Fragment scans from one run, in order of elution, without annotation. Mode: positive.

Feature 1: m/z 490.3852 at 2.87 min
55.0612:3 83.0875:5 88.1148:5 100.1132:48 133.0863:2 149.0189:2 310.1678:1 391.2921:3 403.2647:2 429.2705:5 430.1250:1 430.2450:1 432.2410:1 433.1453:2 434.1577:3 447.2852:15 455.3219:3 455.3435:6 473.3385:3 473.3615:1 490.3857:100.

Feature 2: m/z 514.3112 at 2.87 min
83.0885:2 88.1166:1 100.1131:11 119.0853:5 133.0607:1 135.0880:1 212.2365:2 281.1324:1 328.2068:1 329.2033:4 415.2074:11 415.2281:2 454.1687:5 479.4164:1 497.4018:1 514.3123:100.

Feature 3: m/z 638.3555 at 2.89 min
83.0868:1 100.1129:9 159.0825:3 231.0738:1 337.0252:1 483.1719:2 509.1686:1 525.1730:1 526.1792:4 539.2533:12 553.2641:1 565.2183:1 565.2567:1 576.3372:1 578.2854:1 581.2460:2 582.2455:11 621.2849:3 621.3077:2 638.3553:100.

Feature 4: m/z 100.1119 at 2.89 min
53.0417:6 55.0577:100 55.0813:4 58.0671:3 83.0873:81 100.1141:93.

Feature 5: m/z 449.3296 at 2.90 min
59.0637:100 88.1114:14 102.1238:4 405.2725:13.

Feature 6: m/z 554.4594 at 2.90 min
89.0620:3 133.0869:4 177.1116:3 207.0312:4 223.0627:8 266.9999:6 281.0509:7 299.2935:2 327.1985:2 343.3214:3 355.0688:22 371.1000:32 419.1819:2 420.1815:9 537.1400:2 537.4349:43 554.4590:100.

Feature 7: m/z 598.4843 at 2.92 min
59.0638:8 88.1162:1 89.0593:1 133.0844:3 159.0833:2 175.0153:1 177.1097:2 221.1353:2 242.2503:2 358.2895:1 371.2234:3 456.1358:1 478.3400:1 538.2820:5 539.2502:9 539.2999:4 545.4965:2 562.3109:1 563.4713:1 581.4150:2 581.4593:27 598.4853:100.

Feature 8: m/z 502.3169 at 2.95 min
88.1134:32 100.1153:2 133.0876:2 157.0989:2 159.1199:4 177.1626:3 303.1421:7 329.2484:3 351.1797:3 351.1975:5 382.2590:6 442.2857:1 443.2684:14 485.2610:4 502.3121:100.

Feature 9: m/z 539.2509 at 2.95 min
57.0756:1 60.0833:1 86.0977:1 88.1138:2 107.0476:5 131.0860:6 133.0619:3 144.0570:2 159.0783:23 175.0142:4 184.0708:11 184.0927:1 185.0729:5 231.0762:6 253.1262:4 281.0642:1 479.2850:4 481.2290:6 483.1834:16 521.3735:2 521.3917:4 539.2550:100.

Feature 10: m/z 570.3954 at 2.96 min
371.2228:3 377.3389:100 401.3396:5 419.3498:3 442.3471:4 443.3542:2 499.3400:3 517.3484:14 553.3688:8 570.3971:28.

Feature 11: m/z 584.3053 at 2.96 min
100.1127:3 107.0471:3 157.1012:3 159.0796:16 175.0190:3 219.1754:4 231.0743:4 231.0855:3 351.1932:4 371.2223:3 372.0917:2 391.3092:2 483.1887:14 497.2740:7 524.2047:2 539.2510:98 567.4399:3 584.3128:100.

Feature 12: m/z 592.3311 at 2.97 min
59.0630:10 100.1103:1 119.0843:4 120.0869:1 135.0798:1 177.1277:2 263.1274:2 377.0899:1 433.1489:12 435.1729:1 436.1598:1 437.1847:2 531.2727:4 532.2687:4 532.2848:4 533.2717:25 548.1831:2 557.4638:7 575.3157:2 575.4525:6 575.4677:4 592.3390:100.

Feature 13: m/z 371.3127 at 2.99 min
57.0740:3 59.0638:21 88.1137:100 89.1191:16 100.1138:3 101.0254:3 111.0439:12 129.0542:15 241.1780:14 267.0014:15 284.1921:8 326.2964:4 326.3245:8 353.2865:15 353.3290:4 354.3020:2 354.3312:2 354.3485:4 355.0681:34 371.3116:11.

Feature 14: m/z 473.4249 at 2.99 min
59.0633:51 88.1128:77 301.1448:11 413.2665:90 473.4262:100.

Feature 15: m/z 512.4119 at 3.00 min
88.1112:1 89.0601:3 133.0851:9 177.1113:4 221.1446:1 239.1451:2 283.1767:2 327.2003:34 327.2385:1 327.3043:1 333.2020:2 341.3017:1 494.3499:2 495.4012:11 512.4117:100.

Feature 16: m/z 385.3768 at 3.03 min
59.0632:3 88.1139:4 102.1293:3 324.2252:4 324.3241:100 325.2263:6 325.2462:3 385.3761:74.

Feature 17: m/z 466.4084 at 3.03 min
71.0877:2 85.1000:2 89.0615:7 133.0853:9 177.1103:4 239.1467:11 253.1596:3 405.2278:5 405.3605:3 406.2278:22 449.3799:100 466.4059:83.

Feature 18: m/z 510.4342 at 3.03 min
85.1049:1 86.0950:1 89.0609:5 104.1093:3 133.0854:8 177.1116:6 184.0708:11 239.1479:3 258.1086:1 265.1576:1 283.1745:9 299.2943:3 343.3246:3 367.2734:3 449.3754:2 466.3175:2 492.3380:6 493.4081:50 510.4342:100.

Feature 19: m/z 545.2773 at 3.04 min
165.0312:5 183.0417:15 229.0007:29 379.1009:10 435.1648:100 485.1943:4 545.2808:53.

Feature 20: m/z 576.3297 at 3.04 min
119.0858:28 133.0637:6 263.1264:10 307.1165:4 397.1974:11 411.1799:6 531.2714:100 576.3270:52.

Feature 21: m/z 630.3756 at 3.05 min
100.1133:21 119.0859:11 133.0653:2 263.1264:4 307.1181:2 397.1983:7 411.1783:4 531.2701:62 630.3742:100.

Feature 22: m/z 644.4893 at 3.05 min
89.0618:2 100.1167:1 114.0666:2 133.0852:4 177.1082:2 265.2456:1 283.2579:1 300.1385:1 300.2991:1 371.2241:1 371.2391:1 397.2124:2 435.1592:3 435.1801:1 439.3569:1 459.2778:16 469.3429:1 531.2664:7 545.2818:5 609.4274:3 627.4722:2 644.4875:100.

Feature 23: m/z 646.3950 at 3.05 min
89.0609:1 102.1293:9 114.0668:2 116.1078:2 120.0872:3 133.0886:3 177.1140:10 302.0709:7 435.1658:2 460.2751:7 482.2592:9 530.3519:4 547.3029:4 586.2600:2 611.4593:9 646.3940:100.

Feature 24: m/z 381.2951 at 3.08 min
88.1169:1 102.1264:1 103.1336:1 185.0963:1 195.1212:2 251.0505:1 254.1371:2 260.9604:1 303.9149:1 321.2067:4 322.1942:2 323.2255:17 364.3035:1 381.2935:100.

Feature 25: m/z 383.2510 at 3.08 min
323.2246:100 341.2353:2 383.2527:52.

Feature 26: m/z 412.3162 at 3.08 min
89.0600:3 100.1136:11 107.0702:9 275.2557:44 313.2072:2 330.2439:6 351.3016:15 352.3086:100 395.2845:12 395.3959:3 412.3148:26.

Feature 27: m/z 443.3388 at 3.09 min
309.2099:14 323.2248:100 341.2347:2 383.2442:14 383.2783:5 443.3385:3.

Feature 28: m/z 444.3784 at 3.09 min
100.1125:7 309.2061:4 310.2093:11 323.2243:30 324.2282:100 342.2342:2 383.2455:3 384.2489:17 384.2819:7.

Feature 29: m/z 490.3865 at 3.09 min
55.0577:2 83.0865:6 100.1128:55 137.1358:1 149.0247:2 309.2468:8 310.2576:7 370.2733:1 370.3004:3 391.2732:4 407.2404:2 430.2588:6 430.3173:6 430.3595:3 455.3463:14 473.3284:2 490.3858:100.

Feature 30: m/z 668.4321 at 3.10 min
309.2092:35 310.2116:27 323.2250:60 324.2275:49 327.2313:2 341.2388:2 383.2464:10 384.2516:7 607.4844:3 607.4996:6 608.4971:100 650.4389:2 668.4324:5.

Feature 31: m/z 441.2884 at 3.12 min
96.9224:4 315.1497:2 323.2238:100 338.1926:3 339.1919:3 381.1808:10 381.2701:23 381.2952:5 383.2447:7 383.2877:6 400.2440:2 424.2592:2.

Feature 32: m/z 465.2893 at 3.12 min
369.3071:2 383.2498:5 405.2289:100 405.2718:3 405.3044:3 405.3541:3 430.2670:26 448.2729:3.

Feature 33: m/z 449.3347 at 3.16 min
59.0631:47 104.9942:9 117.0125:4 147.0231:5 165.0313:4 243.0159:12 315.2294:9 367.2822:100 389.2590:43 393.0687:4 417.1595:7 432.3310:4 449.3306:66.

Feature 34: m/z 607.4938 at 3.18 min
323.2241:100 607.4935:73.

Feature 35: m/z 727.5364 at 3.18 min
309.2092:13 323.2242:12 383.2504:10 443.2669:15 607.4919:19 667.5151:100 727.5375:7.

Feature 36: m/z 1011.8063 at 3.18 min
309.2078:5 635.4872:3 653.4996:2 667.5123:88 727.5332:11 1011.8048:100.

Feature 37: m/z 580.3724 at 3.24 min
86.0965:2 88.1131:8 104.1068:4 184.0750:19 185.0755:4 186.0814:5 203.1358:2 219.1738:100 400.1517:12 418.1585:4 460.1495:6 506.3442:4 520.1789:6 520.2097:2 520.2538:5 524.3708:30 536.1643:2 545.4755:3 562.4075:11 563.2291:4 563.2611:5 580.3641:30.

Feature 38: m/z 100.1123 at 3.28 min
53.0400:3 55.0576:100 58.0683:3 83.0877:75 100.1143:70.

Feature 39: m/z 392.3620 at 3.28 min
57.0720:2 71.0887:3 113.1320:2 121.0290:2 149.0235:100 150.0268:49 167.0338:13 168.0376:6 262.1534:3 279.1604:3 280.1623:8.

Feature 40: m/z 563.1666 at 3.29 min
88.1171:2 117.0102:11 405.2165:1 461.1740:2 466.8335:1 481.2191:3 500.9859:2 501.0822:1 503.0905:5 503.2345:2 533.1613:7 533.1860:1 546.2739:3 563.1689:100.

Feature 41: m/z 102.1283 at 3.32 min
58.0673:1 60.0477:44 60.0841:34 74.0972:1 102.1289:100.

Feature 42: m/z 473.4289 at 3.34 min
59.0629:9 88.1133:7 301.1391:2 413.2642:100 420.3910:3 473.4327:8.

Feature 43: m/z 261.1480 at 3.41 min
83.0011:28 88.1142:29 98.9745:100 139.0014:15 140.0017:31 140.9644:21 140.9870:5 141.0406:47 149.0167:16 159.0358:22 159.9975:6 201.0634:84 201.1157:6.

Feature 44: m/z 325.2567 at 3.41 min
59.0674:5 69.0715:3 88.1125:100 95.0887:6 98.0673:5 127.0910:7 141.0666:8 173.1340:7 180.1753:10 181.0589:9 208.1659:7 224.0993:7 224.1143:11 229.0781:5 238.1533:13 242.1153:3 242.1834:13 264.9482:5 264.9803:16 283.1714:8 308.2534:12 308.2827:9.

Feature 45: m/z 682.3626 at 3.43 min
59.0630:5 119.0840:3 133.0645:3 237.1622:3 279.1234:2 411.1734:3 411.1907:3 413.2701:1 531.2584:3 531.2800:4 545.2314:9 581.2613:2 581.2961:3 608.2421:4 609.2702:3 622.1019:1 622.2673:3 637.3427:29 665.3189:7 665.3489:11 680.1900:2 682.3627:100.

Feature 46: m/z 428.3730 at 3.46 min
88.1132:100 100.1115:4 102.1293:11 247.8924:2 361.3054:3 383.3271:9 393.2571:3 393.3677:3 411.2312:3 411.3557:6 428.3689:45.

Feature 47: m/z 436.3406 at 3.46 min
71.0881:2 113.1353:2 149.0229:61 167.0330:9 261.1483:5 279.1593:10 391.2841:65 419.3727:2 436.3393:100.

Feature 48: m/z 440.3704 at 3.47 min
59.0653:7 83.0890:14 88.1101:12 88.1196:2 100.1129:83 102.1263:7 149.0263:10 151.0277:2 198.9997:14 339.1965:4 352.2268:7 387.3666:17 405.3727:24 423.3214:27 423.3768:16 440.3701:100.

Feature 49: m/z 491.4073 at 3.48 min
55.0614:3 59.0666:3 83.0872:8 84.0914:2 100.1128:100 101.0741:5 101.1145:38 431.1104:3.

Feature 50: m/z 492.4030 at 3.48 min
60.0839:2 100.1116:2 101.1148:2 102.1288:100 307.1072:3 363.1683:4 419.2328:2 475.2957:6 492.4006:58.

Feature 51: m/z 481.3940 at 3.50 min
59.0633:2 88.1141:44 89.1167:33 90.1266:2 127.0792:2 256.9972:5 272.9973:3 282.0494:3 327.2937:8 361.0461:4 377.2343:2 393.2889:3 394.2370:7 413.2698:3 421.2037:8 421.2196:5 423.3442:3 464.3843:2 464.3938:7 464.4101:7 479.8872:5 481.3932:100.

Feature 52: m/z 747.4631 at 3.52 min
177.0910:8 276.0950:3 356.3510:15 357.3040:2 357.3554:16 400.1449:3 413.2658:3 414.2696:3 438.2055:6 456.2060:6 488.1747:3 506.1898:46 562.2491:32 600.3054:3 618.3126:100 674.3760:32 730.4354:16 730.4803:4 747.4692:54.

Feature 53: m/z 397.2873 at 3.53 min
88.0796:9 88.1144:38 100.1149:5 119.0840:17 128.9542:2 155.0279:14 159.1202:2 172.8758:3 173.0418:27 285.1694:29 323.2272:12 336.9749:2 337.2412:43 379.3155:4 380.3553:4 397.2913:100.

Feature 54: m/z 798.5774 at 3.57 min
149.0234:20 167.0333:7 261.1506:5 279.1580:8 391.2829:100 408.3090:4 798.5777:15.

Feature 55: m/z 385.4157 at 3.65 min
59.0636:2 88.1131:100 102.1271:3 324.3258:4 367.3331:3 385.4126:22.

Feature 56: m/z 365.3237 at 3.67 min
84.0822:1 99.0622:2 156.9649:1 185.0382:1 194.0971:1 202.9721:1 203.0506:2 219.1705:1 222.1225:1 244.9126:1 244.9798:1 264.1338:1 282.1348:1 291.2944:1 305.0384:1 306.2152:1 323.1994:1 347.3060:1 347.3256:1 365.3233:100.

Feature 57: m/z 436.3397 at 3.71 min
57.0728:2 71.0884:2 113.1335:4 149.0237:64 167.0340:11 261.1497:5 279.1571:10 391.2823:70 419.3193:1 436.3388:100.

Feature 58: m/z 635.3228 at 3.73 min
88.1129:1 163.1126:3 215.1402:1 219.1761:5 223.0562:2 241.1960:3 271.2005:3 279.1131:3 297.1288:1 305.0361:1 335.1730:1 361.0996:4 411.0773:1 411.0970:1 467.1339:10 519.1058:1 523.1992:18 579.2575:23 594.1200:1 594.1363:1 633.2908:1 635.3210:100.

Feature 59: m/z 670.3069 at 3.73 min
409.0580:3 541.1556:9 597.2163:20 653.2783:100 653.3552:5 670.3019:23.

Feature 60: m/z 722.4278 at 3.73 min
59.0678:1 88.1136:12 184.0711:1 332.1630:1 413.2499:1 413.2672:3 579.3365:1 635.3187:6 662.2605:1 662.2714:2 662.3531:4 705.2571:3 705.4557:1 722.4263:100.

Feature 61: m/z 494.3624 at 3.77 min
88.1133:1 102.1283:13 103.1328:6 104.1029:1 117.0095:1 142.0265:1 155.0077:1 322.3456:27 340.3589:10 374.2695:5 407.2296:1 420.2372:1 420.3229:2 421.2274:1 432.2381:1 434.2899:8 435.2746:1 459.3475:5 464.1870:1 476.3487:12 477.3664:1 494.3557:100.

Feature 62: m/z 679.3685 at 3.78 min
126.9720:4 186.9907:5 214.9865:11 275.0044:5 443.3231:13 485.3232:2 503.3493:3 515.3453:2 527.3268:4 531.3442:11 539.3418:5 559.3254:15 561.3441:2 592.4288:5 617.2573:2 618.1711:3 619.1577:5 619.2665:7 619.3328:11 619.3566:19 619.3982:2 679.3622:100.

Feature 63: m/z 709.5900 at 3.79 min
117.0923:5 175.1313:8 233.1754:5 425.3099:100 647.3525:4 692.5630:34 709.5910:52.

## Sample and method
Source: Rattus norvegicus
Treatment: untrained control
Method: RP LC-QTOF
Sex: Male
Strain: low capacity runner (LCR)
Material: plasma
Time: 14 week of age
Project: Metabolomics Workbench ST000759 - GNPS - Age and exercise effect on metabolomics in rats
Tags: Metabolomics Workbench, ST000759, MS analysis
Accession: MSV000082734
